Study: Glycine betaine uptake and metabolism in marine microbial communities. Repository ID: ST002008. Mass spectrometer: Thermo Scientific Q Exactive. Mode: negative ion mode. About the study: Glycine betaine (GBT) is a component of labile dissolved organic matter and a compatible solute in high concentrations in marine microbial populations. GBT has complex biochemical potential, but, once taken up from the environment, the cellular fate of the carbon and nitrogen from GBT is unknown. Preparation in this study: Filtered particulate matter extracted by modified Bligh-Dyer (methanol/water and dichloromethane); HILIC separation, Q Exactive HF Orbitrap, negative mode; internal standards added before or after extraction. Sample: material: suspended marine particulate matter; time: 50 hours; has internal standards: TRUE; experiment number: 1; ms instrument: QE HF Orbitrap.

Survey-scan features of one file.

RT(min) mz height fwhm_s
6.08 105.0446 5.1e5 5
6.08 171.0668 5.0e5 5
6.08 148.0506 3.7e5 7
6.08 175.0616 3.1e5 11
6.08 146.0714 3.0e5 4
6.08 111.0188 2.2e5 26
6.08 149.0460 1.9e5 5
6.08 560.8757 1.8e5 12
6.08 121.0396 1.5e5 5
6.08 188.0928 1.4e5 11
6.09 114.9350 5.8e5 8
6.09 281.2483 1.0e5 12
6.11 61.0359 3.0e5 25
6.11 80.0105 1.7e5 41
6.12 92.0494 1.6e5 34
6.14 193.0500 2.3e5 49
6.14 96.9762 1.3e5 25
6.15 96.9588 1.7e5 16
6.17 72.0078 1.3e5 6
6.20 126.9968 3.7e5 11
6.20 239.1129 7.2e4 6
6.21 61.0037 2.4e5 9
6.21 227.2013 1.7e5 53
6.21 146.0237 9.6e4 11
6.23 128.0341 1.5e5 6
6.23 164.0709 1.3e5 21
6.24 120.0555 8.8e5 4
6.24 121.0508 8.7e5 4
6.24 105.0446 8.2e5 4
6.24 163.0616 8.1e5 4
6.24 136.0505 7.9e5 4
6.24 68.0129 7.9e5 4
6.24 81.0445 7.6e5 4
6.24 148.0506 7.2e5 5
6.24 171.0667 7.0e5 5
6.24 133.0509 6.9e5 5
6.24 130.0399 6.6e5 4
6.24 186.0778 6.5e5 5
6.24 111.0552 6.3e5 5
6.24 131.0353 6.3e5 4
6.24 124.0504 6.3e5 4
6.24 150.0663 6.3e5 5
6.24 159.0667 6.2e5 10
6.24 122.0348 6.2e5 5
6.24 110.0348 6.2e5 5
6.24 157.0510 6.0e5 4
6.24 134.0349 6.0e5 4
6.24 82.0286 5.7e5 4
6.24 123.0552 5.5e5 4
6.24 147.0666 5.5e5 5
6.24 118.0399 5.4e5 5
6.24 95.0238 4.9e5 4
6.24 175.0617 4.5e5 5
6.24 177.0773 4.3e5 4
6.24 134.0712 4.2e5 5
6.24 138.0662 4.2e5 5
6.24 162.0664 4.0e5 5
6.24 149.0458 3.8e5 4
6.24 146.0714 3.6e5 5
6.24 65.9972 3.6e5 15
6.24 172.0621 3.4e5 5
6.24 108.0555 3.4e5 4
6.24 189.0775 3.3e5 5
6.24 96.0555 3.2e5 6
6.24 162.0776 2.9e5 5
6.24 97.0395 2.2e5 15
6.24 121.0396 2.2e5 8
6.24 125.0345 2.2e5 10
6.24 213.0883 2.1e5 9
6.24 119.0603 2.1e5 9
6.24 165.0773 1.2e5 8
6.26 60.8695 6.7e5 16
6.26 325.1843 1.2e5 22
6.26 101.0344 8.4e4 5
6.30 238.1280 8.4e4 12
6.32 126.9969 5.8e5 5
6.32 141.0004 1.0e5 23
6.33 163.0616 6.8e5 5
6.33 147.0666 4.7e5 5
6.33 173.0824 3.1e5 5
6.35 105.0446 5.3e5 5
6.35 130.0399 4.7e5 6
6.35 311.1691 2.4e5 5
6.36 114.9350 5.8e5 13
6.36 216.0886 1.7e5 6
6.36 88.0027 1.5e5 38
6.36 252.9376 7.9e4 11
6.38 339.9042 4.6e5 13
6.38 60.9738 1.4e5 9
6.38 239.1398 1.3e5 32
6.39 61.0268 2.6e5 16
6.39 125.9897 1.4e5 20
6.42 114.9350 6.6e5 6
6.42 172.9572 9.4e4 5
6.44 272.9722 3.9e5 31
6.46 72.0078 1.4e5 12
6.47 79.9561 2.3e5 36
6.47 281.2485 9.8e4 10
6.49 61.0095 1.5e5 11
6.50 144.9567 1.5e5 43
